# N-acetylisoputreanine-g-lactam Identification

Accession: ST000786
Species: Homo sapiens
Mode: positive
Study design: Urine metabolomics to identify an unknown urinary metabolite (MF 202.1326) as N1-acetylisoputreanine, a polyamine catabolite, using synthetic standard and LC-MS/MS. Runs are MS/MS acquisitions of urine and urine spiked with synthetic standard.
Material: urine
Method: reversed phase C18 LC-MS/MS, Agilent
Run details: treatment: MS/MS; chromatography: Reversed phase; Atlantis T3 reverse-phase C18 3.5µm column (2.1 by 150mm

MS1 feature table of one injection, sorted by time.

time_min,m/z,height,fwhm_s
27.13,344.240,1.3e4,9
27.13,345.165,1.2e4,14
27.14,344.142,1.6e4,7
27.14,368.252,1.2e4,11
27.15,187.101,6.7e4,9
27.15,151.078,5.9e4,9
27.15,123.082,1.7e4,10
27.15,291.143,1.4e4,10
27.15,247.134,1.1e4,7
27.16,209.095,2.1e4,4
27.16,195.074,1.8e4,8
27.16,204.127,1.8e4,11
27.17,103.056,2.6e4,9
27.17,116.073,2.2e4,12
27.18,360.241,2.7e4,7
27.18,366.176,1.1e4,9
27.20,394.178,3.3e4,27
27.20,228.068,2.3e4,7
27.20,201.120,1.9e4,19
27.20,62.051,1.4e4,16
27.21,372.244,4.7e4,9
27.21,505.297,1.4e4,9
27.21,414.260,1.2e4,9
27.21,305.176,1.1e4,5
27.22,376.264,1.6e4,3
27.23,227.134,1.5e4,37
27.23,395.181,1.1e4,34
27.25,214.030,4.6e4,8
27.25,138.996,1.5e4,8
27.25,309.186,1.3e4,8
27.25,342.229,1.2e4,12
27.27,238.111,3.4e4,8
27.27,344.244,1.5e4,18
27.28,356.247,3.1e4,9
27.32,151.086,1.1e4,7
27.33,360.221,2.5e4,9
27.35,213.084,5.3e4,7
27.35,153.058,2.7e4,9
27.35,230.108,1.7e4,9
27.36,167.107,2.6e4,19
27.36,211.135,1.8e4,16
27.37,473.236,1.5e4,11
27.37,385.159,1.2e4,12
27.38,435.256,2.1e4,10
27.42,300.431,4.7e4,10
27.42,300.581,1.8e4,9
27.43,241.146,1.5e4,14
27.44,131.065,2.5e4,7
27.45,198.056,2.3e4,8
27.47,169.113,1.2e4,5
27.48,62.050,1.4e4,21
27.49,255.160,1.3e4,71
27.51,209.124,9.6e3,21
27.52,322.177,1.1e4,15
27.53,264.162,3.9e4,5
27.53,331.230,2.9e4,8
27.54,757.411,1.5e4,9
27.54,211.130,1.2e4,3
27.56,225.122,1.4e4,22
27.56,416.268,1.2e4,7
27.57,369.241,2.6e4,22
27.57,256.158,1.7e4,10
27.57,354.236,1.3e4,15
27.58,207.110,1.3e4,7
27.59,297.097,1.9e4,8
27.61,239.137,1.4e4,10
27.61,334.206,1.0e4,9
27.63,501.182,1.6e4,10
27.63,243.130,1.4e4,10
27.64,303.164,5.5e4,9
27.64,257.152,1.2e4,10
27.65,267.141,3.2e4,9
27.65,237.133,1.4e4,5
27.65,211.135,1.2e4,23
27.65,461.191,1.0e4,8
27.65,529.299,1.0e4,11
27.66,265.154,2.2e4,10
27.66,181.118,9.6e3,9
27.68,251.133,2.9e4,8
27.68,466.236,1.0e4,23
27.69,372.244,7.0e4,19
27.71,271.168,6.6e4,10
27.73,416.280,3.2e4,8
27.73,559.281,1.7e4,9
27.73,191.142,1.3e4,7
27.74,169.121,5.3e4,5
27.74,187.133,4.4e4,6
27.74,243.137,9.9e3,11
27.75,363.170,5.3e4,11
27.75,381.182,4.8e4,10
27.75,398.215,1.4e4,6
27.76,358.266,7.2e4,16
27.76,205.148,2.8e4,11
27.76,345.160,2.6e4,10
27.76,403.172,1.7e4,6
27.76,147.080,1.4e4,10
27.76,364.178,1.1e4,7
27.77,241.150,1.3e4,5
27.77,354.229,9.6e3,17
27.78,130.057,2.7e4,9
27.78,242.143,1.4e4,11
27.79,370.263,2.9e4,11
27.79,129.067,1.6e4,11
27.79,297.158,1.3e4,3
27.79,333.162,1.3e4,11
27.80,373.245,1.6e4,19
27.80,151.086,1.4e4,11
27.80,213.138,1.0e4,23
27.80,239.153,1.0e4,7
27.82,357.163,2.1e4,13
27.83,306.178,6.6e4,9
27.83,292.198,4.7e4,8
27.83,281.155,3.3e4,11
27.83,307.178,1.3e4,11
27.83,197.119,1.2e4,9
27.83,293.188,9.7e3,7
27.85,278.111,3.9e4,10
27.85,222.091,1.4e4,9
27.85,299.182,1.0e4,16
27.86,135.082,5.1e4,8
27.86,203.131,5.1e4,9
27.86,153.094,5.0e4,9
27.86,139.078,2.1e4,9
27.86,302.234,1.9e4,8
27.86,183.101,1.8e4,10
27.86,298.198,1.4e4,7
27.86,346.260,1.3e4,11
27.86,464.225,1.3e4,22
27.86,93.071,9.7e3,10
27.87,216.126,5.2e4,9
27.87,253.148,2.5e4,15
27.87,163.078,2.3e4,9
27.87,225.118,1.8e4,6
27.88,62.055,1.9e4,10
27.88,382.260,1.6e4,7
27.89,295.155,1.0e4,9
27.90,294.139,2.8e4,7
27.90,359.254,1.0e4,3
27.90,109.101,9.9e3,22
27.92,155.107,2.3e4,18
27.94,385.189,5.6e4,10
27.94,209.145,2.7e4,5
27.94,191.141,1.7e4,11
27.94,429.191,1.4e4,21
27.94,386.205,1.2e4,11
27.96,289.220,4.9e4,7
27.96,287.155,2.0e4,11
27.96,251.140,1.8e4,24
27.97,411.177,9.9e3,12
27.98,269.149,1.4e4,10
27.99,273.171,9.8e3,17
28.00,589.309,2.0e4,9
28.00,347.178,1.3e4,14
28.02,404.200,1.5e4,7
28.02,319.144,1.4e4,6
28.02,173.119,1.4e4,13
28.02,237.133,1.3e4,17
28.03,219.127,3.2e4,9
28.03,201.118,2.3e4,19
28.03,313.220,2.0e4,70
28.03,236.150,1.7e4,7
28.03,279.159,1.2e4,8
28.04,236.152,1.7e4,4
28.04,211.129,1.1e4,7
28.05,292.197,4.7e4,9
28.05,163.133,2.9e4,11
28.06,403.197,2.3e4,11
28.06,394.201,1.9e4,10
28.06,400.271,1.1e4,12
28.06,241.128,1.0e4,3
28.06,364.187,1.0e4,13
28.07,199.134,6.4e4,8
28.07,392.197,3.4e4,12
28.07,245.141,2.0e4,11
28.07,227.136,1.9e4,27
28.07,253.135,1.8e4,3
28.07,397.158,1.8e4,9
28.07,375.174,1.4e4,7
28.07,267.131,1.1e4,8
28.08,141.122,9.7e3,3
28.09,380.199,2.5e4,7
28.10,423.202,2.1e4,11
28.10,329.202,1.0e4,7
28.11,369.098,2.2e4,7
28.11,201.125,1.4e4,5
28.11,413.166,1.3e4,7
28.11,143.107,1.1e4,39
28.13,169.095,6.2e4,7
28.14,478.262,1.7e4,12
28.15,182.088,1.5e4,8
28.15,123.081,1.1e4,11
28.17,239.136,5.2e4,11
28.17,354.189,2.3e4,3
28.17,441.151,1.4e4,17
28.19,476.186,6.7e4,11
28.19,283.126,2.9e4,6
28.19,265.117,1.8e4,10
28.19,481.146,1.2e4,7
28.20,251.133,1.9e4,9
28.20,209.137,1.6e4,5
28.20,404.223,1.5e4,5
28.20,200.135,9.9e3,16
28.21,218.142,3.3e4,9
28.21,287.168,1.1e4,13
28.21,878.498,9.7e3,11
28.23,385.189,1.9e4,11
28.23,271.162,1.2e4,11
28.24,253.152,1.4e4,15
28.25,175.148,1.6e4,10
28.25,253.149,1.4e4,10
28.26,257.168,1.1e4,13
28.27,208.100,2.0e4,9
28.27,474.254,1.0e4,12
28.28,133.071,1.6e4,6
28.28,521.209,1.2e4,10
28.29,478.204,3.6e4,7
28.29,285.140,3.0e4,9
28.29,267.118,2.2e4,5
28.29,461.180,1.1e4,9
28.29,171.133,9.8e3,11
28.30,344.213,1.4e4,14
28.31,492.199,2.6e4,10
28.32,348.159,1.2e4,6
28.32,322.204,9.9e3,9
28.34,241.117,3.0e4,5
28.34,273.175,1.0e4,23
28.35,259.168,2.1e4,10
28.35,251.138,1.2e4,8
28.36,169.094,4.3e4,5
28.36,151.079,3.4e4,9
28.36,187.103,2.9e4,9
28.36,204.126,1.6e4,9
28.36,225.119,1.4e4,4
28.36,195.136,1.3e4,12
28.37,444.197,2.9e4,7
28.37,213.151,1.5e4,15
28.37,487.200,1.0e4,11
28.39,231.160,1.5e4,22
28.41,201.151,6.0e4,9
28.41,123.114,9.9e3,8
28.41,265.127,9.7e3,7
28.42,441.142,1.1e4,9
28.44,181.091,2.6e4,11
28.44,264.132,2.3e4,9
28.44,239.157,1.5e4,8
28.44,177.112,1.0e4,3
28.45,293.143,5.6e4,9
28.45,509.172,3.5e4,9
28.45,547.222,2.5e4,9
28.45,433.212,1.5e4,13
28.45,294.154,1.3e4,10
28.46,311.156,3.7e4,9
28.46,197.086,1.9e4,5
28.46,548.244,1.4e4,8
28.46,477.261,1.1e4,8
28.46,257.168,1.0e4,11
28.47,62.049,1.3e4,43
28.48,195.070,6.2e4,8
28.48,177.060,2.8e4,7
28.49,177.058,3.0e4,7
28.51,301.220,2.5e4,9
28.51,220.101,1.9e4,10
28.51,297.155,1.7e4,9
28.51,476.241,1.5e4,7
28.51,302.117,1.2e4,9
28.51,392.200,9.6e3,19
28.52,301.127,2.2e4,8
28.52,319.144,1.5e4,6
28.52,404.204,1.2e4,44
28.52,237.135,1.0e4,9
28.54,383.246,2.7e4,9
28.54,213.164,1.2e4,7
28.55,389.218,1.9e4,12
28.55,199.130,1.6e4,4
28.56,559.283,4.6e4,9
28.57,409.166,1.5e4,15
28.57,378.186,1.4e4,16
28.58,209.121,2.1e4,7
28.59,169.124,4.6e4,10
28.59,380.198,3.4e4,10
28.59,423.205,1.3e4,10
28.59,306.211,1.2e4,9
28.59,359.262,1.1e4,21
28.60,207.108,6.3e4,9
28.61,246.157,1.4e4,13
28.61,203.133,9.8e3,35
28.62,396.226,2.0e4,6
28.62,188.131,1.1e4,9
28.63,208.104,1.9e4,11
28.63,239.163,1.2e4,17
28.63,213.156,1.1e4,3
28.65,368.247,1.9e4,7
28.65,234.149,1.4e4,6
28.65,291.141,1.1e4,5
28.66,251.134,3.9e4,9
28.66,385.183,1.6e4,12
28.66,273.166,1.1e4,10
28.67,211.130,3.1e4,6
28.67,328.249,1.2e4,6
28.68,398.259,4.1e4,7
28.68,229.146,3.4e4,13
28.68,199.105,2.3e4,11
28.68,215.133,1.1e4,10
28.69,181.090,4.9e4,11
28.69,474.257,3.7e4,9
28.69,456.247,3.1e4,9
28.69,233.140,2.2e4,13
28.69,209.124,1.8e4,15
28.69,197.120,1.3e4,10
28.69,193.130,1.1e4,16
28.69,457.256,1.1e4,5
28.70,189.146,1.4e4,6
28.70,265.121,1.3e4,4
28.70,314.231,1.1e4,3
28.70,424.211,1.0e4,28
28.71,360.277,3.3e4,17
28.71,245.142,2.4e4,14
28.71,153.110,1.1e4,6
28.72,171.138,2.0e4,8
28.72,387.216,1.3e4,5
28.73,332.247,7.3e4,8
28.73,386.258,4.1e4,9
28.73,231.160,2.0e4,23
28.73,365.189,1.3e4,11
28.73,195.136,1.2e4,3
28.75,225.119,1.8e4,18
28.76,329.167,2.4e4,7
28.77,316.197,3.6e4,15
28.77,135.117,1.4e4,10
28.77,311.061,1.4e4,8
28.77,269.149,1.1e4,7
28.79,557.266,1.4e4,9
28.79,159.108,1.1e4,15
28.80,358.263,6.4e4,11
28.80,187.135,1.7e4,13
28.80,359.260,1.4e4,12
28.81,321.153,1.6e4,7
28.81,370.268,1.2e4,3
28.82,372.277,2.1e4,21
28.82,304.130,1.7e4,4
28.83,311.155,1.6e4,21
28.83,253.156,1.3e4,34
28.85,303.608,1.5e4,5
28.86,302.757,3.0e4,9
28.86,254.145,1.3e4,9
28.87,293.149,3.8e4,11
28.87,243.157,3.3e4,8
28.87,130.054,2.0e4,11
28.87,125.097,1.1e4,11
28.87,197.113,1.0e4,5
28.88,354.233,2.2e4,19
28.88,459.216,1.2e4,25
28.88,147.081,1.1e4,12
28.89,207.108,7.4e4,11
28.89,416.198,5.7e4,11
28.89,306.210,1.0e4,7
28.90,402.286,1.6e4,11
28.90,209.130,1.1e4,6
28.91,213.151,1.3e4,23
28.91,458.262,1.3e4,8
28.91,249.165,1.1e4,11
28.92,430.179,3.2e4,11
28.92,336.221,1.6e4,16
28.92,265.143,1.0e4,7
28.93,264.132,1.7e4,9
28.94,347.177,1.8e4,11
28.94,431.190,1.1e4,7
28.94,436.225,1.1e4,13
28.96,755.947,1.1e4,11
28.97,188.131,2.0e4,9
28.97,247.156,1.0e4,13
28.98,379.211,1.2e4,11
28.99,358.253,4.3e4,8
28.99,359.173,3.5e4,25
28.99,246.156,3.0e4,9
28.99,237.077,2.5e4,10
28.99,401.167,2.4e4,7
28.99,363.124,2.0e4,4
28.99,194.070,1.7e4,11
28.99,398.159,1.4e4,8
29.00,225.121,1.9e4,11
29.01,305.116,1.5e4,5
29.01,490.266,1.1e4,46
29.02,322.206,1.1e4,12
29.04,452.250,1.3e4,12
29.06,181.089,7.0e4,9
29.06,389.215,1.1e4,9
29.06,314.446,1.0e4,6
29.06,221.085,9.9e3,5
29.07,216.127,1.8e4,8
29.07,233.144,1.7e4,7
29.08,199.101,3.0e4,9
29.08,215.134,1.5e4,18
29.08,197.124,1.1e4,22
29.09,450.240,1.7e4,19
29.09,560.299,1.5e4,18
29.09,209.124,1.3e4,8
29.09,143.108,1.3e4,17
29.10,211.135,2.4e4,25
29.10,409.200,1.1e4,11
